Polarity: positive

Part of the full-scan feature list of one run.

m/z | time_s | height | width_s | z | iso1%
686.584 | 903 | 6.1e0 | 6 | - | -
184.997 | 904 | 3.3e1 | 8 | - | -
526.469 | 904 | 1.9e1 | 6 | - | -
114.967 | 904 | 8.1e0 | 14 | - | -
108.524 | 904 | 7.1e0 | 21 | - | -
410.374 | 904 | 6.1e0 | 5 | - | -
141.007 | 905 | 2.0e1 | 12 | - | -
183.973 | 905 | 1.2e1 | 10 | - | -
170.109 | 905 | 1.1e1 | 10 | - | -
102.510 | 905 | 8.1e0 | 10 | - | -
336.343 | 906 | 1.3e1 | 10 | - | -
704.262 | 906 | 1.0e1 | 12 | - | -
102.014 | 906 | 5.1e0 | 4 | - | -
113.973 | 907 | 2.9e1 | 13 | - | -
283.286 | 907 | 1.5e1 | 8 | - | -
496.446 | 907 | 9.1e0 | 19 | - | -
100.117 | 907 | 7.0e0 | 11 | - | -
885.483 | 907 | 3.0e0 | 10 | - | -
135.979 | 908 | 2.0e1 | 24 | - | -
119.962 | 908 | 6.1e0 | 8 | - | -
100.447 | 908 | 5.1e0 | 7 | - | -
245.894 | 909 | 2.9e1 | 10 | - | -
143.000 | 909 | 2.1e1 | 9 | - | -
102.137 | 909 | 1.3e1 | 10 | - | -
105.963 | 909 | 6.1e0 | 7 | - | -
401.315 | 909 | 5.1e0 | 8 | - | -
201.986 | 909 | 5.1e0 | 9 | - | -
100.083 | 910 | 5.1e0 | 10 | - | -
111.527 | 911 | 1.7e1 | 18 | - | -
137.974 | 911 | 1.3e1 | 24 | - | -
605.155 | 911 | 1.3e1 | 7 | - | -
184.993 | 912 | 3.1e1 | 10 | - | -
482.435 | 912 | 1.7e1 | 11 | - | -
746.620 | 912 | 1.6e1 | 15 | - | -
103.967 | 912 | 1.2e1 | 12 | - | -
432.284 | 913 | 1.3e1 | 5 | - | -
112.094 | 913 | 7.1e0 | 8 | - | -
506.225 | 913 | 6.1e0 | 6 | - | -
102.096 | 914 | 2.0e1 | 22 | - | -
716.226 | 914 | 1.6e1 | 9 | - | -
102.514 | 914 | 1.3e1 | 12 | - | -
173.000 | 914 | 1.2e1 | 22 | - | -
313.925 | 914 | 1.2e1 | 13 | - | -
716.591 | 914 | 1.2e1 | 12 | - | -
236.185 | 914 | 9.1e0 | 11 | - | -
101.276 | 914 | 4.3e0 | 10 | - | -
101.972 | 915 | 2.9e1 | 47 | - | -
270.293 | 915 | 1.5e1 | 6 | - | -
526.454 | 916 | 2.4e1 | 12 | - | -
658.548 | 916 | 2.2e1 | 23 | 1 | 59
241.903 | 916 | 1.4e1 | 8 | - | -
454.398 | 916 | 1.2e1 | 6 | - | -
187.930 | 916 | 7.1e0 | 13 | - | -
201.992 | 916 | 6.1e0 | 7 | - | -
100.757 | 916 | 3.0e0 | 10 | - | -
145.963 | 917 | 3.4e1 | 22 | - | -
715.229 | 917 | 1.8e1 | 16 | - | -
536.206 | 917 | 1.5e1 | 4 | - | -
244.902 | 917 | 1.4e1 | 14 | - | -
108.520 | 917 | 1.0e1 | 9 | - | -
106.919 | 917 | 7.1e0 | 7 | - | -
224.003 | 918 | 2.6e1 | 27 | - | -
135.981 | 918 | 1.6e1 | 22 | - | -
136.034 | 918 | 9.1e0 | 6 | - | -
120.067 | 918 | 3.0e0 | 10 | - | -
263.251 | 919 | 1.3e1 | 10 | - | -
380.354 | 919 | 7.1e0 | 11 | - | -
284.929 | 920 | 1.5e1 | 6 | - | -
371.329 | 920 | 9.5e0 | 9 | - | -
174.989 | 920 | 8.1e0 | 9 | - | -
119.966 | 920 | 8.1e0 | 23 | - | -
279.176 | 920 | 5.1e0 | 4 | - | -
282.291 | 921 | 1.9e1 | 13 | - | -
244.896 | 921 | 1.3e1 | 6 | - | -
392.305 | 921 | 9.1e0 | 10 | - | -
297.094 | 921 | 8.1e0 | 8 | - | -
410.373 | 921 | 7.1e0 | 12 | - | -
236.182 | 921 | 6.6e0 | 7 | - | -
245.891 | 922 | 2.7e1 | 8 | - | -
582.237 | 922 | 1.6e1 | 5 | - | -
149.033 | 922 | 1.3e1 | 10 | - | -
928.294 | 922 | 1.1e1 | 13 | - | -
610.222 | 922 | 8.1e0 | 6 | - | -
538.185 | 923 | 2.7e1 | 5 | - | -
570.488 | 923 | 2.5e1 | 14 | 1 | 52
482.437 | 923 | 2.5e1 | 18 | - | -
505.212 | 924 | 2.6e1 | 17 | - | -
141.968 | 924 | 2.6e1 | 26 | - | -
614.522 | 924 | 2.5e1 | 17 | - | -
170.104 | 924 | 1.8e1 | 12 | - | -
172.995 | 924 | 1.3e1 | 14 | - | -
527.467 | 924 | 1.1e1 | 8 | - | -
302.913 | 924 | 1.0e1 | 5 | - | -
102.131 | 924 | 8.7e0 | 13 | - | -
431.283 | 925 | 3.2e1 | 23 | - | -
139.997 | 925 | 2.5e1 | 17 | - | -
100.965 | 925 | 1.7e1 | 10 | - | -
236.948 | 925 | 3.0e0 | 9 | - | -
658.540 | 926 | 2.3e1 | 16 | - | -
746.601 | 926 | 1.2e1 | 13 | - | -
